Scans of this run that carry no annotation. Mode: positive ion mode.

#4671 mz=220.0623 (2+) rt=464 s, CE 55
84.081 [19],
91.055 [14],
120.081 [23],
156.974 [10],
174.985 [100],
178.078 [26],
179.086 [23],
198.001 [23],
203.143 [29],
204.147 [13]

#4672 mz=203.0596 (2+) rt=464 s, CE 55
56.966 [5],
97.992 [13],
116.002 [10],
118.018 [21],
130.018 [12],
136.028 [10],
148.028 [8],
178.078 [38],
179.086 [100],
180.089 [15]

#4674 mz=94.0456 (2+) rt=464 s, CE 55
67.055 [20],
91.002 [65],
92.000 [30],
102.510 [19],
121.958 [57],
123.955 [23],
130.959 [61],
148.969 [100],
150.966 [35],
171.985 [22]

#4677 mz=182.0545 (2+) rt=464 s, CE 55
97.992 [23],
116.002 [16],
118.018 [27],
136.028 [13],
152.062 [21],
153.070 [70],
154.073 [15],
178.078 [53],
179.086 [100],
180.085 [16]

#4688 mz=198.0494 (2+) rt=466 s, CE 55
84.081 [34],
97.008 [44],
106.992 [39],
125.003 [72],
152.062 [34],
153.070 [75],
174.985 [100],
176.014 [25],
178.078 [25],
179.086 [26]

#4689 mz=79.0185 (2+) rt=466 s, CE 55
56.966 [91],
67.511 [21],
68.635 [12],
74.435 [10],
76.516 [23],
85.521 [16],
88.439 [10],
95.050 [14],
97.008 [100],
116.092 [11]

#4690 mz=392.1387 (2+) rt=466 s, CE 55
84.081 [4],
149.024 [15],
165.070 [6],
178.078 [48],
179.086 [100],
180.089 [11],
265.086 [6],
283.097 [12],
308.092 [13],
326.103 [15]

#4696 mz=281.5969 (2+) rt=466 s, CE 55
56.966 [6],
81.071 [7],
84.960 [8],
134.097 [6],
142.018 [5],
178.078 [66],
179.086 [100],
180.089 [10],
206.034 [6],
241.053 [5]

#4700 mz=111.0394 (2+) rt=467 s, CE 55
55.055 [45],
56.966 [38],
68.953 [78],
70.943 [61],
96.531 [89],
105.004 [65],
105.537 [57],
106.004 [41],
117.044 [37],
203.129 [100]

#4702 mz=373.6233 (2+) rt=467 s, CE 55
81.071 [4],
178.078 [57],
179.086 [100],
180.089 [15],
201.091 [11],
209.060 [5],
219.102 [6],
227.071 [19],
245.081 [20],
271.061 [4]

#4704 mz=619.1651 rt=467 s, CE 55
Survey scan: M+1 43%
108.024 [4],
118.008 [21],
120.024 [7],
131.040 [35],
136.019 [17],
178.078 [56],
179.086 [100],
180.089 [12],
241.054 [4],
273.043 [5]

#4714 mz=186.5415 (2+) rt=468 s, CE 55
85.040 [28],
88.022 [66],
97.008 [66],
121.008 [19],
125.003 [21],
139.018 [28],
148.019 [19],
160.019 [23],
176.014 [100],
194.024 [24]

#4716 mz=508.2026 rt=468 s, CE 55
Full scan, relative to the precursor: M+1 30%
70.066 [6],
178.078 [46],
179.086 [100],
180.089 [11],
266.108 [8],
268.124 [19],
269.107 [8],
286.134 [14],
287.118 [9],
312.114 [6]

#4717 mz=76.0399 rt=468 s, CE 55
58.030 [11],
62.178 [6],
65.937 [9],
68.654 [6],
68.744 [6],
70.442 [6],
71.309 [7],
71.383 [8],
71.486 [7],
76.040 [100]

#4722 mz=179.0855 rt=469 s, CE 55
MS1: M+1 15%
177.070 [2],
179.086 [100]

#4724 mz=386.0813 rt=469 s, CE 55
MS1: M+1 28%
97.008 [2],
120.024 [3],
136.019 [2],
138.034 [2],
146.003 [4],
146.071 [3],
178.078 [55],
179.086 [100],
180.089 [12],
304.875 [3]

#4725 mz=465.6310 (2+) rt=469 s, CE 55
70.066 [6],
175.987 [8],
178.078 [41],
179.086 [100],
180.089 [13],
241.053 [8],
253.054 [6],
271.064 [6],
273.044 [9],
354.065 [7]

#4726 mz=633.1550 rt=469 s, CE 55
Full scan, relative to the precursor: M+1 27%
175.987 [41],
176.013 [30],
178.078 [44],
179.086 [100],
193.997 [24],
241.054 [61],
253.054 [25],
255.033 [24],
271.064 [21],
273.043 [69]

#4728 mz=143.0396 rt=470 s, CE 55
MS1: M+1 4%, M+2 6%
60.987 [9],
61.957 [8],
66.028 [10],
66.096 [9],
78.998 [35],
84.960 [25],
97.008 [72],
120.024 [86],
138.034 [100]

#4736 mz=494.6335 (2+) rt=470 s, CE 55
175.987 [7],
178.078 [51],
179.086 [100],
180.089 [14],
190.002 [13],
241.054 [9],
253.054 [5],
271.064 [6],
273.043 [11],
354.065 [7]

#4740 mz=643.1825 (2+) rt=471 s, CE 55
114.092 [7],
115.087 [8],
178.078 [48],
179.086 [100],
180.089 [14],
190.002 [9],
241.054 [6],
273.043 [7],
336.054 [7],
354.065 [11]

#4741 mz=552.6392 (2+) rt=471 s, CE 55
171.992 [19],
178.078 [56],
179.086 [100],
180.089 [15],
190.002 [38],
195.008 [5],
208.013 [4],
213.018 [5],
241.054 [3],
273.044 [4]

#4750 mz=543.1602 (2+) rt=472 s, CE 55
171.044 [5],
171.992 [7],
178.078 [51],
179.086 [100],
180.089 [14],
189.055 [4],
190.002 [18],
208.013 [5],
255.029 [6],
273.040 [7]

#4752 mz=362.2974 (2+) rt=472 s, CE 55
81.070 [13],
84.081 [11],
102.092 [23],
123.117 [11],
145.050 [18],
178.078 [37],
179.086 [100],
180.089 [12],
202.108 [18],
283.263 [29]

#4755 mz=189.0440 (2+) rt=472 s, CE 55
56.966 [33],
84.081 [13],
113.987 [8],
129.103 [5],
131.997 [7],
150.008 [31],
168.018 [10],
178.078 [59],
179.086 [100],
180.089 [16]

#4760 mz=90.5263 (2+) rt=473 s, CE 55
56.966 [38],
66.098 [20],
68.953 [25],
70.055 [15],
72.938 [18],
87.005 [28],
97.008 [16],
98.513 [22],
113.964 [100],
131.974 [28]

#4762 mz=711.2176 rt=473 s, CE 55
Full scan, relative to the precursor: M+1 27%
70.066 [4],
78.019 [3],
84.081 [2],
101.024 [3],
120.081 [2],
178.078 [40],
179.086 [100],
180.089 [9]

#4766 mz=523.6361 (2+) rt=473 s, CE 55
86.061 [14],
86.097 [9],
132.066 [21],
171.992 [9],
178.078 [39],
179.086 [100],
180.089 [8],
190.002 [16],
241.054 [5],
273.043 [5]

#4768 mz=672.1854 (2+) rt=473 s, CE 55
171.992 [9],
175.987 [6],
178.078 [53],
179.086 [100],
180.089 [12],
190.002 [18],
241.054 [8],
253.054 [5],
273.043 [8],
354.065 [7]

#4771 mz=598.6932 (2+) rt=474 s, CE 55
171.992 [6],
178.078 [55],
179.086 [100],
180.089 [12],
190.002 [12],
209.129 [4],
265.086 [12],
283.097 [22],
308.092 [20],
326.103 [21]

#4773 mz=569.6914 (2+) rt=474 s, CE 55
178.078 [52],
179.086 [100],
180.089 [12],
190.002 [6],
209.128 [3],
265.086 [9],
282.113 [4],
283.097 [18],
308.092 [12],
326.103 [19]

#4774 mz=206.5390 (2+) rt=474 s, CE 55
56.630 [9],
88.022 [10],
105.070 [100],
106.074 [11],
116.053 [12],
122.097 [16],
130.065 [11],
150.027 [10],
178.078 [33],
179.086 [50]

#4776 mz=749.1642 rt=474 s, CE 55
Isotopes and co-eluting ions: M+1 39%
56.966 [100],
171.992 [50],
178.078 [13],
179.086 [24],
190.002 [86],
195.008 [12],
208.013 [7],
213.018 [10],
241.054 [14],
273.044 [18]

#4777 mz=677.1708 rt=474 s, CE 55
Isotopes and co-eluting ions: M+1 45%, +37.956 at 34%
97.008 [8],
160.019 [5],
176.014 [41],
178.078 [56],
179.086 [100],
180.089 [14],
187.030 [8],
194.024 [14],
199.030 [7],
215.025 [6]

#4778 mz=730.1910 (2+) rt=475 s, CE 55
171.992 [29],
178.078 [60],
179.086 [100],
180.089 [11],
190.002 [41],
195.008 [5],
208.013 [4],
213.018 [4],
241.054 [6],
273.044 [6]

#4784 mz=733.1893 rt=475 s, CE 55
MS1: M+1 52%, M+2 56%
70.066 [19],
102.004 [3],
120.015 [3],
165.070 [10],
174.025 [27],
178.078 [53],
179.086 [100],
180.089 [8],
192.035 [9],
197.041 [4]

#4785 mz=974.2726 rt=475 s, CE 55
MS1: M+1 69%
118.008 [9],
131.040 [12],
176.014 [63],
178.078 [45],
179.086 [100],
187.030 [16],
194.024 [23],
199.030 [10],
215.024 [15],
233.035 [15]

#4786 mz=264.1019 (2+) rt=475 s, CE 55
120.081 [23],
146.060 [11],
165.070 [12],
178.078 [65],
179.086 [100],
180.089 [14],
219.174 [15],
282.113 [48],
300.124 [25],
305.129 [9]

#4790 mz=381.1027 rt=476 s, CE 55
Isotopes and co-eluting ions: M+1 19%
97.008 [5],
118.008 [8],
136.019 [12],
178.078 [41],
179.086 [100],
180.089 [8]

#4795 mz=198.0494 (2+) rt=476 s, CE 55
70.066 [41],
97.008 [35],
124.076 [19],
153.070 [16],
170.082 [23],
174.025 [30],
176.014 [100],
179.086 [28],
194.024 [32],
203.538 [16]

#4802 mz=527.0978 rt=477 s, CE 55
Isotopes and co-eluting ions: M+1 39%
56.966 [96],
171.992 [41],
178.078 [27],
179.086 [48],
180.089 [18],
190.002 [100],
195.008 [9],
208.013 [16],
213.019 [18],
273.044 [9]

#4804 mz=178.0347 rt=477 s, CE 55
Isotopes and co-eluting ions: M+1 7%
73.029 [89],
101.024 [100],
152.062 [92],
176.062 [96]

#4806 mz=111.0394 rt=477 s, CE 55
65.937 [44],
68.953 [100],
68.998 [72],
69.071 [50],
70.943 [82],
78.995 [64],
88.953 [48],
94.029 [43],
105.004 [72],
108.039 [49]

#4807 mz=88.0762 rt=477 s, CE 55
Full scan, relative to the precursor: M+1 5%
60.913 [1],
78.011 [1],
88.076 [100]

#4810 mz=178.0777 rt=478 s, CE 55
101.024 [1],
152.062 [1],
176.062 [1],
178.078 [100]

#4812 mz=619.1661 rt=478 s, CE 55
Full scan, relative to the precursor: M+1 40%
108.024 [5],
118.008 [28],
120.024 [8],
131.040 [46],
136.019 [23],
147.035 [5],
178.078 [58],
179.086 [100],
180.089 [8],
283.096 [7]

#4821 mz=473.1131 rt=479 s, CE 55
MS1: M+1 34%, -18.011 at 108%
60.959 [4],
70.066 [5],
95.086 [4],
119.086 [6],
133.102 [4],
178.078 [64],
179.086 [100],
180.089 [13],
190.003 [5],
193.995 [4]

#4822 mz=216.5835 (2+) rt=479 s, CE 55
176.014 [41],
176.060 [6],
178.078 [71],
179.086 [100],
180.089 [11],
185.060 [6],
187.076 [53],
194.024 [15],
199.029 [7],
205.086 [15]

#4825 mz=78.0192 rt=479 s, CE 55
61.155 [12],
61.270 [12],
66.191 [11],
68.992 [12],
71.653 [13],
71.658 [11],
71.667 [11],
78.019 [100]

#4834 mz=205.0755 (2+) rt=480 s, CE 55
97.008 [37],
121.008 [18],
121.029 [17],
149.023 [100],
160.019 [29],
176.014 [81],
178.078 [68],
179.086 [96],
187.076 [39],
194.024 [35]

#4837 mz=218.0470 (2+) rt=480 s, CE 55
97.008 [15],
154.907 [13],
176.014 [67],
178.078 [87],
179.086 [100],
180.089 [55],
187.076 [25],
188.079 [14],
189.082 [30],
194.024 [23]

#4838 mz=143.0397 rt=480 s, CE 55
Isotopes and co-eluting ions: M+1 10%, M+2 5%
60.987 [14],
66.010 [8],
78.998 [26],
84.960 [27],
92.948 [7],
97.008 [100],
120.024 [80],
135.106 [7],
136.055 [9],
138.034 [89]

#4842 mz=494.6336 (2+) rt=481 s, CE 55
175.987 [8],
178.078 [55],
179.086 [100],
180.089 [13],
190.002 [15],
241.054 [8],
263.081 [9],
273.043 [11],
336.054 [7],
354.065 [8]

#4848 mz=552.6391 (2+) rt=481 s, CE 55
171.992 [29],
178.078 [58],
179.086 [100],
180.089 [12],
190.002 [41],
208.013 [5],
213.018 [3],
241.054 [4],
273.044 [4],
304.876 [4]

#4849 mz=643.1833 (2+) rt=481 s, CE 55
114.092 [7],
115.087 [6],
178.078 [48],
179.086 [100],
180.089 [14],
190.002 [8],
202.479 [5],
241.053 [5],
336.054 [5],
354.065 [7]

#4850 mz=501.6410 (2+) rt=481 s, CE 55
70.066 [4],
116.071 [4],
120.081 [3],
136.076 [4],
171.992 [10],
178.078 [42],
179.086 [100],
180.089 [14],
190.002 [16],
350.070 [6]

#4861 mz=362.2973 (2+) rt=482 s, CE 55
57.071 [10],
81.071 [32],
84.081 [22],
102.092 [100],
123.117 [27],
178.078 [15],
179.086 [47],
202.107 [10],
283.263 [45],
340.321 [10]

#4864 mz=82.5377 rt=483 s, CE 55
53.039 [4],
55.055 [14],
56.966 [100],
66.013 [5],
67.043 [5],
71.030 [51],
79.018 [6],
80.035 [11]

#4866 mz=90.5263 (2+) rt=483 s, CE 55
56.966 [47],
59.676 [21],
65.039 [33],
67.511 [24],
68.953 [46],
77.562 [24],
87.005 [37],
113.964 [100],
115.965 [23],
131.975 [37]

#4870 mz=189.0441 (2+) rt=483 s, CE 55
56.966 [35],
72.960 [3],
113.987 [7],
131.997 [6],
150.008 [28],
168.018 [10],
173.024 [4],
178.078 [59],
179.086 [100],
180.089 [16]

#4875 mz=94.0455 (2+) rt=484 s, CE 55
67.055 [30],
91.002 [52],
92.000 [18],
121.958 [49],
123.955 [20],
130.959 [56],
132.955 [18],
148.969 [100],
150.966 [25],
171.985 [21]

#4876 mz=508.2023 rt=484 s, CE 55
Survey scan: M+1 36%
70.066 [15],
178.078 [50],
179.086 [100],
180.089 [13],
190.002 [8],
266.108 [5],
268.124 [21],
269.107 [6],
286.134 [15],
287.118 [8]

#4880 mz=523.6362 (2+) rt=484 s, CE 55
86.061 [8],
132.066 [8],
171.992 [11],
178.078 [46],
179.086 [100],
180.089 [11],
190.002 [24],
231.065 [5],
241.053 [6],
273.044 [6]

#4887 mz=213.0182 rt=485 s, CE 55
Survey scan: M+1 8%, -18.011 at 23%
56.966 [100],
165.070 [7],
170.080 [8],
171.992 [12],
178.078 [13],
179.086 [14],
190.002 [39],
194.080 [10],
208.013 [10],
213.018 [7]

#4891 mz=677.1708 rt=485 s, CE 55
70.066 [7],
97.008 [6],
176.014 [35],
178.078 [52],
179.086 [100],
180.089 [12],
187.030 [6],
194.024 [11],
215.025 [5],
233.035 [5]

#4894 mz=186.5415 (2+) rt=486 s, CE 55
70.066 [54],
78.998 [19],
88.022 [35],
97.008 [61],
125.003 [28],
139.018 [23],
160.019 [28],
176.014 [100],
194.024 [27],
204.008 [19]

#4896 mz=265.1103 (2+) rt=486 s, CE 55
178.078 [64],
179.086 [100],
180.089 [20],
202.727 [6],
219.174 [5],
282.113 [21],
283.117 [5],
284.128 [20],
300.123 [10],
302.139 [14]

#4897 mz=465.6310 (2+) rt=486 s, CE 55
175.987 [5],
178.078 [44],
179.086 [100],
180.089 [13],
190.002 [6],
231.065 [9],
241.054 [8],
271.064 [6],
273.044 [8],
354.065 [5]

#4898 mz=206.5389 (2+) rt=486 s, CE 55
91.055 [36],
95.086 [57],
105.070 [100],
107.086 [36],
119.086 [42],
133.101 [36],
178.078 [71],
179.086 [99],
203.922 [99],
304.881 [38]

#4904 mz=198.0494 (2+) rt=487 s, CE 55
70.066 [21],
97.008 [39],
125.003 [23],
152.062 [20],
153.070 [46],
154.908 [34],
176.014 [100],
178.078 [43],
179.086 [48],
194.024 [26]

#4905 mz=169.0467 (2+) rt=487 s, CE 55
56.966 [36],
70.066 [13],
117.982 [9],
130.018 [12],
150.007 [11],
178.078 [100],
179.086 [98],
180.089 [10],
205.266 [12],
304.871 [8]

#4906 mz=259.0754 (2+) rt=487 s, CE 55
99.971 [4],
178.078 [89],
179.086 [100],
180.089 [15],
241.054 [20],
253.054 [10],
255.033 [9],
271.064 [8],
273.043 [23],
291.054 [4]

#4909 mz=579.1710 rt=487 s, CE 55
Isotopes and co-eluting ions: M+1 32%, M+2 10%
84.081 [5],
122.003 [7],
124.019 [7],
135.035 [24],
136.055 [5],
137.039 [7],
140.014 [8],
178.078 [47],
179.086 [100],
180.089 [8]

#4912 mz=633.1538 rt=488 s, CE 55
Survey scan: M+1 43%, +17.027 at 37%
56.966 [28],
175.987 [32],
176.014 [21],
178.078 [45],
179.086 [100],
193.997 [21],
241.054 [53],
255.033 [22],
271.064 [18],
273.043 [63]

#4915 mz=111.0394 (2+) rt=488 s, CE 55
68.953 [37],
70.943 [53],
83.061 [19],
84.045 [23],
88.953 [40],
96.531 [28],
105.537 [41],
138.935 [19],
202.265 [100],
202.277 [31]

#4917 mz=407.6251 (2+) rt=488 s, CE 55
150.008 [9],
168.018 [5],
176.023 [6],
178.078 [51],
179.086 [100],
180.089 [14],
241.054 [7],
253.054 [9],
271.064 [7],
273.044 [10]

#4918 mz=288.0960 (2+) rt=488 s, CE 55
56.966 [9],
150.008 [12],
176.023 [10],
178.078 [87],
179.086 [100],
180.089 [12],
241.054 [13],
253.054 [7],
271.064 [7],
273.043 [16]

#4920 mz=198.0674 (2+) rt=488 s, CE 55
70.066 [23],
97.008 [41],
108.069 [20],
125.003 [21],
153.070 [34],
154.908 [53],
176.014 [100],
178.078 [30],
179.086 [37],
194.024 [29]

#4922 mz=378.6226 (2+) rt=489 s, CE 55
178.078 [45],
179.086 [100],
180.089 [15],
241.054 [8],
253.054 [10],
255.033 [4],
259.064 [3],
271.064 [10],
273.044 [10],
296.060 [3]

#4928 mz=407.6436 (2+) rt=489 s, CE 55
150.008 [9],
176.023 [8],
178.078 [49],
179.086 [100],
180.089 [12],
241.054 [7],
253.053 [9],
255.033 [5],
271.064 [8],
273.044 [9]

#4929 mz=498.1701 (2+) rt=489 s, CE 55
178.078 [41],
179.086 [100],
180.089 [14],
241.054 [10],
253.054 [16],
255.033 [5],
271.064 [15],
273.043 [10],
291.055 [3],
296.060 [4]

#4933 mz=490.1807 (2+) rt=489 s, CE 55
70.066 [8],
178.078 [39],
179.086 [100],
180.089 [12]

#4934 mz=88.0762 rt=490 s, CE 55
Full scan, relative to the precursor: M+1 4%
70.066 [1],
88.076 [100]

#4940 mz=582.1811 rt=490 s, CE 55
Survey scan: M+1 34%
96.024 [12],
97.008 [3],
122.003 [3],
140.014 [3],
165.009 [31],
178.078 [43],
179.086 [100],
180.089 [14],
183.019 [34],
188.025 [4]

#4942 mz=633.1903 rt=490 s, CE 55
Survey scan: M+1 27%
56.966 [50],
175.987 [58],
176.023 [31],
178.078 [45],
179.086 [93],
193.997 [31],
241.054 [94],
253.054 [26],
255.033 [39],
273.043 [100]

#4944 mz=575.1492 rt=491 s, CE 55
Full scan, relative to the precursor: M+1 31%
56.966 [28],
175.987 [56],
178.078 [29],
179.086 [63],
193.997 [38],
241.054 [86],
255.033 [31],
259.064 [26],
271.064 [28],
273.043 [100]

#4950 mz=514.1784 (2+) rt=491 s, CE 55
165.009 [6],
178.078 [46],
179.086 [100],
180.089 [13],
183.020 [4],
202.641 [3]

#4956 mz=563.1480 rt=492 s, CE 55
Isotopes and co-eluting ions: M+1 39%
84.960 [6],
165.009 [4],
165.070 [2],
178.078 [41],
179.086 [100],
180.089 [11],
183.019 [3],
241.054 [5],
273.044 [6]

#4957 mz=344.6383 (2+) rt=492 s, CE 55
73.029 [5],
104.908 [6],
147.914 [5],
178.078 [68],
179.086 [100],
180.089 [18],
187.076 [31],
205.086 [11],
213.055 [11],
231.065 [17]

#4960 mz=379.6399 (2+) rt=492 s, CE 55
99.971 [6],
178.078 [52],
179.086 [100],
180.089 [30],
241.054 [14],
253.054 [12],
255.033 [6],
271.064 [13],
272.068 [4],
273.044 [15]

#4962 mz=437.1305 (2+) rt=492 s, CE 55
70.066 [32],
71.069 [7],
95.086 [5],
116.071 [6],
132.034 [5],
178.078 [43],
179.086 [100],
180.089 [53],
181.092 [6],
190.002 [10]

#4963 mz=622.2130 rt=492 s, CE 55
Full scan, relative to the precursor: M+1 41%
122.003 [9],
134.039 [11],
135.035 [15],
137.039 [23],
140.014 [10],
161.050 [12],
162.034 [11],
178.078 [45],
179.086 [100],
180.089 [12]

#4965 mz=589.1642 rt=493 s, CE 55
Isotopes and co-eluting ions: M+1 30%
56.966 [39],
146.997 [31],
178.078 [30],
179.086 [66],
190.002 [39],
241.054 [90],
253.054 [45],
255.033 [34],
271.064 [41],
273.044 [100]

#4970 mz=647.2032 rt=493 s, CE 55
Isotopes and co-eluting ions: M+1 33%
56.966 [43],
178.078 [48],
179.086 [90],
190.002 [38],
208.013 [30],
241.054 [81],
253.054 [44],
255.033 [29],
271.064 [49],
273.043 [100]

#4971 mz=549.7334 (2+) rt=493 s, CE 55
175.029 [2],
178.078 [53],
179.086 [100],
180.089 [15],
534.203 [2]

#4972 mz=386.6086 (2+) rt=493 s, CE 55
147.914 [3],
165.070 [8],
178.078 [52],
179.086 [100],
180.089 [14],
201.091 [3],
225.969 [7],
227.082 [4],
239.015 [5],
271.006 [3]

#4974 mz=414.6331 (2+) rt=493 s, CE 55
128.002 [4],
164.023 [14],
178.078 [44],
179.086 [100],
180.089 [12],
182.034 [7],
241.054 [4],
253.054 [4],
271.065 [3],
273.043 [4]

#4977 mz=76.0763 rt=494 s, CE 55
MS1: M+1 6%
53.003 [4],
58.066 [100],
59.050 [2],
76.076 [7]

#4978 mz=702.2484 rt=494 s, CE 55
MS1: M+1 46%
56.966 [38],
178.078 [43],
179.086 [82],
213.055 [31],
231.065 [43],
241.054 [85],
253.054 [51],
255.033 [34],
271.064 [48],
273.043 [100]

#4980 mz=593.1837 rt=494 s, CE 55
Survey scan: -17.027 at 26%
120.024 [4],
122.040 [11],
124.019 [5],
132.024 [29],
140.014 [5],
147.035 [6],
149.050 [23],
178.078 [52],
179.086 [100],
180.089 [10]

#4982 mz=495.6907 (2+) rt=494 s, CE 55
70.066 [7],
178.078 [58],
179.086 [100],
180.089 [20],
238.123 [3],
254.118 [4],
256.134 [4],
282.113 [3],
299.037 [5],
317.048 [3]

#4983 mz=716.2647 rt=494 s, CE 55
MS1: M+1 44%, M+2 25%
56.966 [43],
178.078 [35],
179.086 [61],
190.002 [36],
227.070 [46],
241.054 [81],
245.081 [69],
253.054 [47],
271.064 [42],
273.043 [100]

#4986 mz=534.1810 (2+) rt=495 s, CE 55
164.023 [7],
164.050 [4],
178.078 [46],
179.086 [100],
180.089 [17],
182.034 [3],
201.091 [2],
202.896 [2],
241.054 [2],
271.064 [2]

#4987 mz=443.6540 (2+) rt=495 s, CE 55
130.065 [3],
158.060 [3],
164.023 [8],
178.078 [42],
179.086 [100],
180.089 [14],
182.034 [4],
201.091 [4],
241.054 [3],
273.044 [4]

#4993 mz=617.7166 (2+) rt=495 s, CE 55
165.070 [6],
178.078 [31],
179.086 [100],
180.089 [16],
253.054 [3],
271.064 [3],
273.044 [2]

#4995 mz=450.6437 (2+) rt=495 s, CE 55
72.082 [9],
84.081 [6],
99.092 [4],
127.087 [11],
178.078 [30],
179.086 [100],
180.089 [17],
183.150 [5],
211.144 [10],
245.081 [3]

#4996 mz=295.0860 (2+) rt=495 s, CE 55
56.966 [26],
99.971 [15],
164.023 [26],
178.078 [84],
179.086 [100],
182.034 [12],
241.054 [43],
255.033 [16],
259.064 [13],
273.044 [49]

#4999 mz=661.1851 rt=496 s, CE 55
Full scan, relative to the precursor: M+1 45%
56.966 [35],
146.997 [32],
179.086 [49],
190.002 [42],
208.013 [30],
241.054 [85],
253.054 [52],
255.033 [33],
271.064 [50],
273.044 [100]

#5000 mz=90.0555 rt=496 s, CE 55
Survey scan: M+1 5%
51.050 [23],
65.039 [55],
68.922 [27],
68.981 [19],
90.055 [100]

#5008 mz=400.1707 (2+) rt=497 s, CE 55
72.082 [3],
178.078 [64],
179.086 [100],
180.089 [14],
228.066 [14],
229.050 [3],
246.076 [3],
282.114 [2],
296.128 [7],
460.190 [2]

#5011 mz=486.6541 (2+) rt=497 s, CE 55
178.078 [42],
179.086 [100],
180.089 [14],
190.003 [8],
208.013 [7],
241.054 [11],
253.054 [11],
271.064 [12],
273.044 [12],
368.081 [8]

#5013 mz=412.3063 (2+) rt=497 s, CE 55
81.071 [54],
84.081 [48],
102.092 [64],
123.117 [42],
145.050 [75],
178.078 [26],
179.086 [100],
180.089 [27],
202.108 [86],
283.263 [79]

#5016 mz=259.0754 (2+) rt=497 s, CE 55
99.971 [8],
178.078 [83],
179.086 [100],
180.089 [14],
223.043 [6],
241.054 [21],
253.054 [11],
255.033 [14],
271.065 [7],
273.043 [22]

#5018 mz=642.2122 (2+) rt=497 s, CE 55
178.078 [42],
179.086 [100],
180.089 [12],
190.003 [7],
241.054 [10],
253.054 [11],
271.064 [12],
273.044 [11],
350.070 [7],
368.081 [12]

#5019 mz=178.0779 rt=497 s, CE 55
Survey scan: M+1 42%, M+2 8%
176.062 [1],
178.077 [100]

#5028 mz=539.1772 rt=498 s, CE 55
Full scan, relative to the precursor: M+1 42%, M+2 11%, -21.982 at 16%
96.024 [8],
97.008 [3],
130.065 [17],
131.069 [7],
140.014 [4],
165.009 [23],
178.078 [44],
179.086 [100],
180.089 [14],
183.019 [22]

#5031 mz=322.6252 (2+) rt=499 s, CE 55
165.070 [9],
178.078 [60],
179.086 [100],
180.089 [8],
184.065 [5],
201.091 [24],
202.498 [3],
219.102 [7],
227.070 [6],
245.081 [10]

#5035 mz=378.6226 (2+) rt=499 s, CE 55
99.971 [5],
178.078 [51],
179.086 [100],
180.089 [11],
241.054 [11],
253.054 [11],
255.033 [5],
259.064 [5],
271.064 [13],
273.044 [13]

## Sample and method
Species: Bacteroides thetaiotaomicron
MS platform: Thermo Q-Exactive HF
This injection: strain: ATCC 29148; treatment: 13C-labelled inulin tracer; method: Fmoc-derivatization-LC-HRMS; material: microbial cells; time: 24 h; sample source: Bacteroides thetaiotaomicron cells
Project: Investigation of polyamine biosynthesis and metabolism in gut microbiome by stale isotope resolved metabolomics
